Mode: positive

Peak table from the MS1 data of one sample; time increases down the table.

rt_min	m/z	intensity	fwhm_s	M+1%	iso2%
15.00	243.886	6.7e1	6	-	-
15.00	512.515	3.3e1	14	-	-
15.00	541.198	2.7e1	5	48	-
15.00	675.637	1.2e1	3	-	-
15.01	634.615	4.8e1	5	-	-
15.01	142.987	2.4e1	4	-	-
15.01	521.477	2.2e1	6	-	-
15.01	456.451	2.1e1	4	-	-
15.01	556.567	2.1e1	5	-	-
15.01	337.158	1.4e1	3	-	-
15.02	566.557	4.8e1	12	-	-
15.02	144.978	3.6e1	3	-	-
15.02	665.687	1.5e1	3	-	-
15.02	486.502	1.5e1	7	-	-
15.02	143.065	1.5e1	2	-	-
15.02	449.258	1.4e1	10	-	-
15.03	508.480	6.5e1	14	-	-
15.03	632.614	3.4e1	2	-	-
15.03	480.444	3.2e1	4	-	-
15.03	558.489	2.8e1	14	-	-
15.03	117.956	1.4e1	4	-	-
15.03	426.409	1.0e1	4	-	-
15.04	552.544	5.0e1	9	-	-
15.04	484.485	3.1e1	17	-	-
15.04	529.248	3.0e1	4	-	-
15.04	284.914	2.6e1	6	-	-
15.04	586.522	2.6e1	4	-	-
15.04	539.190	1.1e1	8	-	-
15.04	715.195	1.1e1	6	-	-
15.05	492.455	3.6e1	11	-	-
15.05	567.571	2.1e1	4	-	-
15.05	690.687	2.1e1	4	-	-
15.05	647.626	1.9e1	5	-	-
15.05	531.455	1.5e1	3	-	-
15.05	449.357	1.4e1	5	-	-
15.05	471.453	1.3e1	6	-	-
15.06	182.959	6.0e1	4	-	-
15.06	604.572	4.8e1	4	-	-
15.06	100.012	3.7e1	8	-	-
15.06	660.638	3.2e1	6	-	-
15.06	470.470	2.8e1	6	-	-
15.06	621.607	2.5e1	5	-	-
15.06	639.661	2.4e1	3	-	-
15.06	530.458	1.9e1	5	-	-
15.06	631.607	1.6e1	4	-	-
15.07	622.616	4.3e1	5	-	-
15.07	145.957	4.3e1	4	-	-
15.07	101.069	4.0e1	13	-	-
15.07	518.466	3.8e1	12	-	-
15.07	696.640	2.1e1	7	-	-
15.07	244.886	1.7e1	7	-	-
15.07	730.697	1.5e1	5	-	-
15.08	564.540	5.4e1	20	-	-
15.08	602.557	4.0e1	11	61	-
15.08	596.598	3.4e1	4	-	-
15.08	595.601	2.7e1	7	-	-
15.08	555.553	2.4e1	5	-	-
15.08	470.455	2.3e1	3	-	-
15.08	577.547	2.2e1	5	-	-
15.08	688.652	2.1e1	6	-	-
15.08	597.593	2.0e1	4	-	-
15.09	552.537	5.8e1	3	-	-
15.09	634.627	5.4e1	4	57	-
15.09	546.499	4.2e1	5	-	-
15.09	607.586	3.2e1	5	-	-
15.09	616.581	3.0e1	3	-	-
15.09	563.530	2.7e1	3	-	-
15.09	614.562	2.7e1	5	-	-
15.09	533.482	2.2e1	9	-	-
15.09	490.437	2.0e1	10	-	-
15.09	113.518	1.6e1	9	-	-
15.09	559.486	1.6e1	6	-	-
15.09	485.480	1.5e1	4	-	-
15.09	543.184	1.3e1	4	-	-
15.09	186.979	5.3e1	13	-	-
15.09	610.622	4.3e1	3	-	-
15.09	575.530	3.0e1	4	-	-
15.09	561.520	2.6e1	10	-	-
15.09	649.637	2.5e1	8	-	-
15.09	589.559	2.2e1	4	-	-
15.09	698.658	1.9e1	4	-	-
15.09	527.527	1.6e1	5	-	-
15.09	500.514	1.5e1	5	-	-
15.10	532.471	4.9e1	5	-	-
15.10	480.452	4.0e1	17	-	-
15.10	565.549	3.0e1	6	-	-
15.10	672.634	2.9e1	3	-	-
15.10	642.595	2.6e1	6	-	-
15.10	103.958	2.2e1	6	-	-
15.10	113.964	1.9e1	12	-	-
15.11	606.589	5.6e1	3	-	-
15.11	100.010	5.5e1	45	-	-
15.11	498.495	3.9e1	6	-	-
15.11	468.442	3.2e1	5	-	-
15.11	504.450	2.4e1	3	-	-
15.11	567.573	2.2e1	3	-	-
15.11	517.452	1.9e1	7	-	-
15.11	675.647	1.6e1	4	-	-
15.11	167.985	1.6e1	9	-	-
15.11	100.953	1.5e1	4	-	-
